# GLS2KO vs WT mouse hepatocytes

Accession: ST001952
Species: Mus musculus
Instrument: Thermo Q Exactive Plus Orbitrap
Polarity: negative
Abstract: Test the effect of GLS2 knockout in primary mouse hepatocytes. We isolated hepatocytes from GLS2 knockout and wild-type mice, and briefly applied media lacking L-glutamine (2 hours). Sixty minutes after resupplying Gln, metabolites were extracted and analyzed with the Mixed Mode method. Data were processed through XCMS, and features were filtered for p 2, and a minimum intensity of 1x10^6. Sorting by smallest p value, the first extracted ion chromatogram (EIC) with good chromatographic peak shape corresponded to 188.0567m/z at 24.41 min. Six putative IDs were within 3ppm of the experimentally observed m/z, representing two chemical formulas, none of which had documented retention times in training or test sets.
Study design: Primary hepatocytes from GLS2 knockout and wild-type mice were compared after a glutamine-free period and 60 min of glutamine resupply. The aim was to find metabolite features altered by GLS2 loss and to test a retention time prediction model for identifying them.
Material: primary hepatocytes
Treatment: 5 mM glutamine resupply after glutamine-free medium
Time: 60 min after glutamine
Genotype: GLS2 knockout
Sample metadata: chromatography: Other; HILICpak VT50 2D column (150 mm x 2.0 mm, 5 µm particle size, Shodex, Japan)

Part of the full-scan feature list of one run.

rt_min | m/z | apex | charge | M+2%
6.75 | 127.6025 | 9.5e4 | - | -
6.75 | 855.3827 | 8.6e4 | - | -
6.75 | 186.0771 | 7.2e4 | - | -
6.75 | 909.3469 | 4.9e4 | - | -
6.76 | 160.9155 | 3.6e5 | - | -
6.76 | 102.0197 | 1.5e5 | - | -
6.76 | 142.0509 | 1.0e5 | - | -
6.76 | 126.9249 | 7.3e4 | - | -
6.78 | 144.0666 | 3.6e5 | 1 | -
6.78 | 188.0615 | 1.2e5 | - | -
6.78 | 704.4931 | 9.6e4 | - | -
6.78 | 146.0323 | 9.6e4 | - | -
6.78 | 825.4029 | 9.3e4 | - | -
6.78 | 126.9514 | 9.1e4 | - | -
6.78 | 126.8846 | 8.9e4 | - | -
6.78 | 914.3377 | 8.6e4 | - | -
6.78 | 229.1194 | 7.8e4 | - | -
6.78 | 92.9155 | 6.3e4 | - | -
6.78 | 164.9095 | 5.6e4 | - | -
6.78 | 857.3804 | 5.4e4 | - | -
6.78 | 594.5636 | 5.3e4 | - | -
6.79 | 93.0195 | 3.8e5 | - | -
6.79 | 95.0194 | 2.6e5 | - | -
6.79 | 113.1082 | 2.0e5 | - | -
6.79 | 103.0634 | 1.4e5 | - | -
6.79 | 739.4626 | 1.3e5 | - | -
6.79 | 102.8501 | 1.0e5 | - | -
6.79 | 561.5907 | 6.9e4 | - | -
6.79 | 92.9405 | 5.6e4 | - | -
6.81 | 131.0349 | 6.5e4 | - | -
6.81 | 559.5941 | 5.6e4 | - | -
6.82 | 126.2141 | 8.7e4 | - | -
6.82 | 131.0362 | 6.5e4 | - | -
6.83 | 69.0094 | 3.6e5 | - | -
6.85 | 394.7475 | 1.6e5 | - | -
6.85 | 188.0928 | 6.6e4 | - | -
6.86 | 334.7915 | 1.9e5 | - | -
6.86 | 93.0199 | 1.2e5 | - | -
6.86 | 392.7502 | 9.9e4 | - | -
6.86 | 92.8368 | 9.8e4 | - | -
6.86 | 450.7089 | 8.1e4 | - | -
6.86 | 626.5837 | 5.1e4 | - | -
6.88 | 89.0245 | 3.7e5 | - | -
6.88 | 162.9125 | 3.0e5 | - | -
6.88 | 72.9931 | 2.7e5 | - | -
6.88 | 105.0193 | 2.5e5 | - | -
6.88 | 98.9668 | 2.3e5 | - | -
6.88 | 119.0350 | 2.3e5 | - | -
6.88 | 164.8787 | 1.4e5 | - | -
6.88 | 146.0459 | 1.1e5 | - | -
6.88 | 135.0298 | 8.6e4 | - | -
6.88 | 398.7415 | 7.1e4 | - | -
6.88 | 134.8648 | 6.6e4 | - | -
6.88 | 113.0022 | 5.5e4 | - | -
6.88 | 92.9151 | 5.5e4 | - | -
6.89 | 338.7858 | 2.2e5 | - | -
6.89 | 88.0040 | 1.9e5 | - | -
6.89 | 126.5563 | 7.1e4 | - | -
6.90 | 396.7446 | 1.7e5 | - | -
6.90 | 126.9256 | 1.6e5 | - | -
6.90 | 126.8850 | 1.3e5 | - | -
6.90 | 126.2133 | 1.2e5 | - | -
6.90 | 127.6019 | 1.1e5 | - | -
6.90 | 156.0666 | 1.1e5 | - | -
6.90 | 510.6641 | 9.7e4 | - | -
6.90 | 186.8607 | 9.4e4 | - | -
6.90 | 92.9410 | 6.5e4 | - | -
6.90 | 218.1034 | 6.3e4 | - | -
6.90 | 514.6582 | 6.2e4 | - | -
6.92 | 336.7886 | 3.1e5 | - | -
6.92 | 222.8682 | 2.2e5 | - | -
6.92 | 298.8073 | 1.8e5 | - | -
6.92 | 452.7058 | 1.7e5 | - | -
6.92 | 454.7029 | 1.6e5 | - | -
6.92 | 282.8239 | 1.1e5 | - | -
6.92 | 512.6611 | 9.4e4 | - | -
6.92 | 522.6899 | 9.0e4 | - | -
6.92 | 456.7000 | 8.4e4 | - | -
6.92 | 572.6180 | 5.8e4 | - | -
6.92 | 630.5780 | 5.6e4 | - | -
6.93 | 93.0196 | 2.1e5 | - | -
6.93 | 112.8636 | 1.6e5 | - | -
6.93 | 103.0636 | 1.5e5 | - | -
6.93 | 95.0196 | 1.4e5 | - | -
6.93 | 406.7733 | 1.1e5 | - | -
6.93 | 340.7827 | 7.7e4 | - | -
6.93 | 145.0506 | 5.2e4 | - | -
6.93 | 99.0496 | 5.2e4 | - | -
6.95 | 92.8363 | 1.8e5 | - | -
6.96 | 126.9250 | 1.6e5 | - | -
6.96 | 102.8499 | 1.4e5 | - | -
6.96 | 464.7317 | 1.1e5 | - | -
6.96 | 113.0024 | 9.5e4 | - | -
6.96 | 112.9683 | 6.8e4 | - | -
6.96 | 638.6094 | 5.6e4 | - | -
6.97 | 346.8175 | 3.4e5 | - | -
6.97 | 344.8205 | 2.4e5 | - | -
6.97 | 404.7763 | 2.1e5 | - | -
6.97 | 472.7634 | 1.8e5 | - | -
6.97 | 348.8146 | 1.7e5 | - | -
6.97 | 550.7786 | 1.6e5 | - | -
6.97 | 462.7345 | 1.6e5 | - | -
6.97 | 474.7603 | 1.4e5 | - | -
6.97 | 402.7793 | 1.3e5 | - | -
6.97 | 113.0028 | 1.2e5 | - | -
6.97 | 530.7213 | 1.1e5 | - | -
6.97 | 87.0088 | 1.1e5 | - | -
6.97 | 542.7471 | 9.6e4 | - | -
6.97 | 112.9691 | 9.4e4 | - | -
6.97 | 220.9624 | 9.3e4 | - | -
6.97 | 580.6496 | 9.1e4 | - | -
6.97 | 126.8581 | 9.0e4 | - | -
6.97 | 532.7184 | 8.9e4 | - | -
6.97 | 520.6927 | 8.6e4 | - | -
6.97 | 600.7072 | 8.1e4 | - | -
6.97 | 570.6208 | 7.5e4 | - | -
6.97 | 590.6786 | 7.2e4 | - | -
6.97 | 528.7243 | 7.2e4 | - | -
6.97 | 223.0855 | 7.2e4 | - | -
6.97 | 648.6381 | 7.0e4 | - | -
6.97 | 666.6985 | 6.8e4 | - | -
6.97 | 460.7375 | 6.4e4 | - | -
6.97 | 113.0244 | 6.3e4 | - | -
6.97 | 596.7133 | 5.7e4 | - | -
6.97 | 466.7289 | 5.7e4 | - | -
6.97 | 686.5411 | 5.4e4 | - | -
6.97 | 524.6867 | 5.4e4 | - | -
6.99 | 354.8493 | 3.9e5 | - | -
6.99 | 184.8637 | 3.0e5 | - | -
6.99 | 218.9653 | 2.7e5 | - | -
6.99 | 106.0411 | 2.5e5 | - | -
6.99 | 414.8050 | 2.4e5 | - | -
6.99 | 412.8079 | 1.9e5 | - | -
6.99 | 123.9021 | 1.8e5 | - | -
6.99 | 355.9381 | 1.7e5 | - | -
6.99 | 540.7502 | 1.2e5 | - | -
6.99 | 598.7101 | 9.3e4 | - | -
6.99 | 125.9003 | 7.8e4 | - | -
6.99 | 112.9462 | 7.7e4 | - | -
6.99 | 656.6698 | 7.7e4 | - | -
6.99 | 117.0206 | 6.9e4 | - | -
6.99 | 125.8992 | 6.2e4 | - | -
6.99 | 200.9548 | 5.9e4 | - | -
6.99 | 578.6526 | 5.6e4 | - | -
6.99 | 592.6757 | 5.0e4 | - | -
7.00 | 290.8556 | 3.4e5 | - | -
7.00 | 358.8434 | 1.3e5 | - | -
7.00 | 588.6814 | 7.8e4 | - | -
7.00 | 734.6878 | 5.4e4 | - | -
7.02 | 424.8338 | 2.9e5 | - | -
7.02 | 422.8368 | 2.8e5 | - | -
7.02 | 112.8636 | 2.7e5 | - | -
7.02 | 91.0037 | 2.7e5 | - | -
7.02 | 492.8208 | 2.6e5 | - | -
7.02 | 482.7921 | 2.5e5 | - | -
7.02 | 490.8238 | 2.4e5 | - | -
7.02 | 300.8845 | 1.4e5 | - | -
7.02 | 480.7950 | 1.4e5 | - | -
7.02 | 548.7817 | 1.4e5 | - | -
7.02 | 676.7299 | 1.3e5 | 1 | 42
7.02 | 470.7664 | 1.3e5 | - | -
7.02 | 416.8021 | 1.2e5 | - | -
7.02 | 538.7533 | 1.2e5 | - | -
7.02 | 484.7891 | 1.1e5 | - | -
7.02 | 608.7385 | 1.1e5 | - | -
7.02 | 426.8309 | 1.0e5 | - | -
7.02 | 658.6669 | 9.6e4 | - | -
7.02 | 610.7378 | 8.1e4 | - | -
7.02 | 552.7757 | 8.0e4 | - | -
7.02 | 494.8178 | 7.7e4 | - | -
7.02 | 606.7419 | 7.3e4 | - | -
7.02 | 368.8723 | 7.1e4 | - | -
7.02 | 668.6951 | 6.8e4 | - | -
7.02 | 646.6411 | 5.8e4 | - | -
7.02 | 254.8172 | 5.2e4 | - | -
7.02 | 736.6839 | 5.1e4 | - | -
7.02 | 674.7328 | 5.1e4 | - | -
7.05 | 620.7663 | 5.4e4 | - | -
7.06 | 618.7695 | 1.4e5 | - | -
7.06 | 371.9331 | 1.2e5 | - | -
7.06 | 616.7725 | 7.9e4 | - | -
7.06 | 744.7156 | 5.9e4 | - | -
7.06 | 752.7501 | 5.5e4 | 1 | -
7.06 | 688.7548 | 5.3e4 | - | -
7.07 | 560.8094 | 1.7e5 | - | -
7.07 | 628.7982 | 1.3e5 | - | -
7.07 | 686.7580 | 1.0e5 | - | -
7.07 | 375.9104 | 7.7e4 | 1 | 32
7.07 | 754.7464 | 7.2e4 | - | -
7.07 | 562.8062 | 6.6e4 | - | -
7.07 | 162.0421 | 6.3e4 | - | -
7.07 | 504.8461 | 5.5e4 | - | -
7.09 | 558.8126 | 1.9e5 | - | -
7.09 | 684.7609 | 7.1e4 | - | -
7.10 | 444.8914 | 3.5e5 | - | -
7.10 | 568.8412 | 3.1e5 | 1 | 71
7.10 | 636.8299 | 2.2e5 | - | -
7.10 | 626.8012 | 1.5e5 | - | -
7.10 | 638.8267 | 1.4e5 | 1 | 16
7.10 | 706.8153 | 1.2e5 | - | -
7.10 | 694.7898 | 1.2e5 | 1 | 103
7.10 | 764.7763 | 9.9e4 | - | -
7.10 | 762.7786 | 7.6e4 | 1 | -
7.10 | 113.0250 | 7.0e4 | - | -
7.10 | 774.8041 | 6.9e4 | - | -
7.10 | 832.7617 | 6.1e4 | - | -
7.10 | 822.7330 | 5.9e4 | - | -
7.10 | 666.8084 | 5.4e4 | 1 | -
7.12 | 113.1090 | 3.1e5 | - | -
7.12 | 112.8634 | 2.6e5 | - | -
7.12 | 112.9467 | 6.2e4 | - | -
7.12 | 112.9684 | 5.8e4 | - | -
7.12 | 103.0642 | 5.0e4 | - | -
7.13 | 65.0145 | 2.8e5 | - | -
7.13 | 772.8074 | 1.1e5 | - | -
7.13 | 113.0354 | 5.8e4 | - | -
7.16 | 840.7960 | 7.4e4 | 1 | 76
7.17 | 714.8473 | 3.6e5 | 1 | 29
7.17 | 704.8185 | 2.1e5 | 1 | -
7.17 | 648.8551 | 1.2e5 | - | -
7.17 | 784.8333 | 8.1e4 | - | -
7.17 | 783.8369 | 7.0e4 | - | -
7.17 | 709.8330 | 6.4e4 | 1 | 23
7.17 | 743.8259 | 5.5e4 | 1 | 26
7.20 | 68.0142 | 1.5e5 | - | -
7.20 | 84.9908 | 1.1e5 | - | -
7.23 | 65.0144 | 2.8e5 | - | -
7.23 | 748.8429 | 5.4e4 | - | -
7.25 | 782.8361 | 2.2e5 | - | -
7.25 | 124.0074 | 1.6e5 | - | -
7.26 | 91.0037 | 2.9e5 | - | -
7.26 | 113.0024 | 8.7e4 | - | -
7.26 | 112.9471 | 8.2e4 | - | -
7.26 | 112.9683 | 7.7e4 | - | -
7.28 | 850.8247 | 1.2e5 | 1 | -
7.28 | 681.8530 | 4.9e4 | - | -
7.29 | 918.8101 | 8.4e4 | 1 | -
7.32 | 127.0511 | 1.2e5 | - | -
7.33 | 112.9687 | 9.3e4 | - | -
7.33 | 719.8615 | 7.7e4 | 1 | -
7.35 | 331.9979 | 1.3e5 | - | -
7.35 | 113.0027 | 1.1e5 | - | -
7.35 | 399.9855 | 1.0e5 | - | -
7.35 | 129.0387 | 9.9e4 | - | -
7.35 | 787.8506 | 8.4e4 | 1 | -
7.35 | 855.8396 | 7.2e4 | 1 | -
7.35 | 685.8687 | 6.4e4 | - | -
7.35 | 590.9029 | 6.2e4 | - | -
7.38 | 113.0022 | 7.3e4 | - | -
7.38 | 753.8573 | 7.2e4 | 1 | -
7.38 | 185.9940 | 5.8e4 | - | -
7.39 | 385.9392 | 3.1e5 | 1 | -
7.39 | 453.9265 | 2.4e5 | - | -
7.39 | 589.9019 | 1.7e5 | - | -
7.39 | 318.9523 | 1.5e5 | - | -
7.39 | 264.0101 | 1.0e5 | - | -
7.39 | 113.5713 | 9.3e4 | - | -
7.39 | 821.8426 | 9.0e4 | - | -
7.39 | 467.9727 | 6.6e4 | - | -
7.41 | 113.1092 | 1.2e5 | - | -
7.41 | 112.4046 | 8.9e4 | - | -
7.41 | 112.9690 | 8.6e4 | - | -
7.41 | 112.9462 | 8.0e4 | - | -
7.41 | 126.7596 | 5.8e4 | - | -
7.42 | 182.9773 | 5.8e4 | - | -
7.42 | 112.6927 | 5.7e4 | - | -
7.48 | 113.0024 | 7.7e4 | - | -
7.52 | 657.8905 | 9.6e4 | - | -
7.52 | 113.5708 | 8.5e4 | - | -
7.52 | 112.4051 | 6.6e4 | - | -
7.52 | 793.8680 | 5.4e4 | - | -
7.53 | 860.8531 | 2.4e5 | - | -
7.53 | 522.9141 | 8.9e4 | - | -
7.53 | 826.8578 | 8.2e4 | 1 | -
7.55 | 113.1091 | 1.4e5 | - | -
7.56 | 127.0520 | 5.9e4 | - | -
7.58 | 928.8387 | 1.3e5 | 1 | -
7.58 | 758.8717 | 1.1e5 | 1 | -
7.58 | 690.8831 | 9.4e4 | - | -
7.58 | 454.9274 | 8.4e4 | - | -
7.59 | 112.4045 | 8.2e4 | - | -
7.59 | 113.0354 | 6.5e4 | - | -
7.59 | 118.0509 | 5.2e4 | - | -
7.61 | 142.9962 | 1.5e5 | - | -
7.62 | 102.0561 | 1.5e5 | - | -
7.64 | 68.0142 | 1.4e5 | - | -
7.64 | 170.0435 | 5.5e4 | - | -
7.64 | 186.0384 | 5.0e4 | - | -
7.65 | 127.0510 | 2.2e5 | - | -
7.65 | 242.0647 | 1.2e5 | - | -
7.65 | 249.3618 | 5.5e4 | - | -
7.66 | 174.0772 | 2.8e5 | - | -
7.66 | 126.7586 | 2.3e5 | - | -
7.66 | 310.0522 | 7.6e4 | - | -
7.66 | 248.5583 | 5.2e4 | - | -
7.69 | 360.7150 | 3.0e5 | - | -
7.69 | 362.7146 | 2.4e5 | - | -
7.69 | 112.4048 | 7.3e4 | - | -
7.71 | 112.8638 | 6.3e4 | - | -
7.71 | 112.9466 | 6.1e4 | - | -
7.74 | 106.0411 | 1.9e5 | - | -
7.78 | 112.4043 | 5.7e4 | - | -
7.78 | 113.0032 | 5.2e4 | - | -
7.80 | 113.5710 | 6.9e4 | - | -
7.80 | 112.4048 | 6.6e4 | - | -
7.81 | 112.9690 | 7.2e4 | - | -
7.84 | 127.0509 | 2.2e5 | - | -
7.85 | 126.7588 | 2.6e5 | - | -
7.85 | 126.8850 | 5.3e4 | - | -
7.90 | 112.9690 | 6.5e4 | - | -
7.91 | 101.0244 | 1.8e5 | - | -
7.91 | 134.0472 | 1.6e5 | - | -
7.91 | 113.0246 | 6.2e4 | - | -
7.95 | 113.0024 | 7.0e4 | - | -
7.95 | 466.8424 | 6.8e4 | - | -
7.95 | 112.9694 | 5.5e4 | - | -
7.95 | 534.8293 | 5.4e4 | - | -
8.00 | 127.0511 | 3.3e5 | - | -
8.00 | 68.0142 | 1.6e5 | - | -
8.00 | 101.0244 | 1.6e5 | 1 | -
8.00 | 112.8634 | 1.5e5 | - | -
8.00 | 126.7597 | 1.0e5 | - | -
8.01 | 94.9251 | 6.1e4 | - | -
8.04 | 112.8626 | 2.4e5 | - | -
8.04 | 113.1092 | 7.0e4 | - | -
8.04 | 127.0521 | 5.2e4 | - | -
8.10 | 110.0361 | 1.3e5 | - | -
8.10 | 459.0224 | 6.5e4 | - | -
8.11 | 255.0598 | 3.4e5 | 1 | -
8.11 | 126.7585 | 2.1e5 | - | -
8.13 | 104.9539 | 2.9e5 | - | -
8.13 | 323.0475 | 1.3e5 | 1 | -
8.13 | 391.0351 | 9.5e4 | 1 | -
8.13 | 126.2133 | 5.4e4 | - | -
8.17 | 112.8635 | 1.1e5 | - | -
8.26 | 127.0509 | 3.0e5 | - | -
8.26 | 142.9961 | 2.3e5 | - | -
8.26 | 215.8377 | 1.7e5 | - | -
8.26 | 262.8797 | 1.2e5 | - | -
8.26 | 310.0522 | 1.0e5 | - | -
8.26 | 398.8553 | 1.0e5 | 1 | -
8.26 | 103.0149 | 8.5e4 | - | -
8.26 | 113.0355 | 6.7e4 | - | -
8.26 | 126.2136 | 5.8e4 | - | -
8.26 | 446.0270 | 5.8e4 | - | -
8.26 | 278.9710 | 5.6e4 | - | -
8.26 | 126.9514 | 5.6e4 | - | -
8.26 | 112.4047 | 5.0e4 | - | -
8.28 | 126.7589 | 3.7e5 | - | -
8.28 | 112.8629 | 3.0e5 | - | -
8.28 | 113.1082 | 2.5e5 | - | -
8.28 | 341.9225 | 1.9e5 | - | -
8.28 | 330.8675 | 7.3e4 | - | -
8.37 | 102.0561 | 2.7e5 | - | -
8.38 | 68.0142 | 1.8e5 | - | -
8.38 | 126.7595 | 1.7e5 | - | -
8.38 | 127.0518 | 1.7e5 | - | -
8.42 | 126.9247 | 7.6e4 | - | -
8.44 | 126.8850 | 6.9e4 | - | -
8.45 | 378.0399 | 6.2e4 | - | -
8.45 | 126.9257 | 5.4e4 | - | -
8.47 | 126.8841 | 6.6e4 | - | -
8.56 | 91.0037 | 3.2e5 | - | -
8.57 | 372.9365 | 5.3e4 | - | -
8.59 | 126.7586 | 2.8e5 | - | -
8.60 | 128.9595 | 7.0e4 | - | -
8.64 | 89.0244 | 3.0e5 | - | -
8.64 | 113.1084 | 2.5e5 | - | -
8.64 | 242.0646 | 2.1e5 | 1 | -
8.64 | 112.8627 | 1.8e5 | - | -
8.64 | 170.0435 | 8.9e4 | - | -
8.64 | 127.6019 | 7.5e4 | - | -
8.64 | 126.2134 | 7.4e4 | - | -
8.64 | 318.7375 | 7.0e4 | - | -
8.64 | 270.8122 | 6.0e4 | - | -
8.66 | 316.7394 | 1.5e5 | - | -
8.66 | 90.0098 | 7.2e4 | - | -
8.66 | 113.0356 | 7.0e4 | - | -
8.66 | 130.0409 | 5.3e4 | - | -
8.70 | 74.0248 | 6.9e4 | - | -
8.73 | 620.9768 | 5.9e4 | 1 | -
8.73 | 126.2140 | 5.5e4 | - | -
8.76 | 112.0517 | 6.0e4 | - | -
8.76 | 126.9257 | 5.4e4 | - | -
8.77 | 248.8432 | 2.6e5 | - | -
8.77 | 484.9990 | 1.7e5 | - | -
8.77 | 552.9859 | 1.0e5 | - | -
8.77 | 74.0248 | 8.5e4 | - | -
8.79 | 250.8402 | 7.8e4 | - | -
8.79 | 126.9248 | 5.9e4 | - | -
8.80 | 126.7596 | 1.4e5 | - | -
8.80 | 112.8635 | 6.0e4 | - | -
8.82 | 65.0145 | 3.2e5 | - | -
8.82 | 417.0120 | 3.1e5 | 1 | -
8.82 | 106.0411 | 2.8e5 | - | -
8.82 | 585.0635 | 8.6e4 | 1 | -
8.82 | 263.0383 | 8.0e4 | - | -
8.83 | 102.0560 | 3.0e5 | - | -
8.83 | 68.0142 | 1.9e5 | - | -
8.83 | 110.0360 | 1.5e5 | - | -
